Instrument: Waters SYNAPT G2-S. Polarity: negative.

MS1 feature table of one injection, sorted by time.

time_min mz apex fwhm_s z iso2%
2.80 303.072 3.7e2 5 - -
2.80 317.161 3.0e2 7 - -
2.82 535.182 4.7e3 3 1 -
2.82 376.143 2.5e3 7 - -
2.82 195.066 2.4e3 6 - -
2.82 136.040 8.5e2 3 - -
2.82 283.118 8.5e2 7 - -
2.82 467.166 8.4e2 7 - -
2.82 461.074 7.1e2 7 - -
2.82 340.187 5.2e2 6 - -
2.82 309.099 3.4e2 5 - -
2.82 289.075 2.4e2 12 - -
2.83 644.108 4.3e3 4 1 -
2.83 255.066 3.9e3 4 - -
2.83 636.202 3.7e3 4 - -
2.83 488.157 3.5e3 4 - -
2.83 369.098 1.9e3 4 - -
2.83 469.054 1.8e3 4 - -
2.83 666.090 1.6e3 4 - -
2.83 392.138 1.3e3 6 - -
2.83 291.135 1.2e3 3 - -
2.83 699.101 1.1e3 4 - -
2.83 405.209 1.0e3 5 - -
2.83 307.176 6.9e2 11 - -
2.83 204.030 5.9e2 13 - -
2.83 620.160 3.1e2 7 - -
2.83 124.007 2.6e2 9 - -
2.85 123.045 4.6e3 24 - -
2.85 293.015 3.5e3 12 1 14
2.85 418.209 2.9e3 5 - -
2.85 348.148 2.8e3 4 - -
2.85 121.065 2.0e3 10 - -
2.85 243.124 1.8e3 5 - -
2.85 202.108 1.6e3 4 - -
2.85 213.076 1.5e3 5 - -
2.85 213.113 1.4e3 3 - -
2.85 377.147 1.1e3 10 - -
2.85 167.035 7.7e2 12 - -
2.85 358.198 7.5e2 6 - -
2.85 416.146 7.1e2 6 - -
2.85 535.110 5.9e2 14 - -
2.85 179.055 4.3e2 14 - -
2.85 277.002 3.9e2 5 - -
2.85 411.131 3.7e2 8 - -
2.85 362.165 3.6e2 16 - -
2.85 304.122 3.5e2 16 - -
2.85 288.091 3.2e2 8 - -
2.85 503.119 2.7e2 6 - -
2.85 637.103 2.6e2 7 - -
2.87 373.150 2.5e3 4 - -
2.87 263.150 1.8e3 4 - -
2.87 251.103 1.3e3 5 - -
2.87 345.118 1.1e3 14 - -
2.87 625.141 1.1e3 14 - -
2.87 245.139 9.0e2 4 - -
2.87 241.109 4.5e2 5 - -
2.88 266.994 2.9e3 11 1 -
2.88 446.204 1.3e3 5 - -
2.88 614.191 8.4e2 4 - -
2.88 440.157 8.3e2 6 - -
2.88 367.143 7.1e2 11 - -
2.88 282.968 6.2e2 15 - -
2.88 382.065 5.7e2 14 - -
2.88 505.135 5.3e2 4 - -
2.88 127.112 5.0e2 5 - -
2.88 337.039 4.5e2 19 - -
2.88 593.074 3.7e2 12 - -
2.90 319.139 3.9e3 4 1 -
2.90 547.146 2.9e3 3 - -
2.90 277.129 2.3e3 7 - -
2.90 223.061 2.1e3 4 - -
2.90 335.170 1.9e3 5 - -
2.90 229.108 1.7e3 4 - -
2.90 419.088 1.4e3 4 - -
2.90 435.222 1.1e3 6 - -
2.90 273.170 6.6e2 5 - -
2.90 425.179 2.9e2 11 - -
2.90 427.067 2.7e2 12 - -
2.92 463.087 2.1e3 6 - -
2.92 132.045 1.6e3 15 - -
2.92 929.117 1.2e3 5 - -
2.92 847.267 9.2e2 5 1 -
2.92 443.193 3.8e2 12 - -
2.92 682.143 3.6e2 5 - -
2.92 214.964 2.5e2 7 - -
2.94 691.097 4.6e3 5 1 -
2.94 193.050 2.2e3 5 - -
2.94 477.104 2.1e3 4 - -
2.94 201.113 1.9e3 5 - -
2.94 663.193 1.5e3 8 1 -
2.94 103.003 6.1e2 5 - -
2.94 375.162 6.0e2 7 - -
2.94 1105.176 5.6e2 5 - -
2.94 543.045 5.3e2 9 - -
2.94 461.108 3.8e2 9 - -
2.94 129.018 3.1e2 6 - -
2.94 441.170 2.7e2 6 - -
2.96 921.174 3.5e3 4 - -
2.96 119.050 2.8e3 5 - -
2.96 680.070 2.6e3 7 1 -
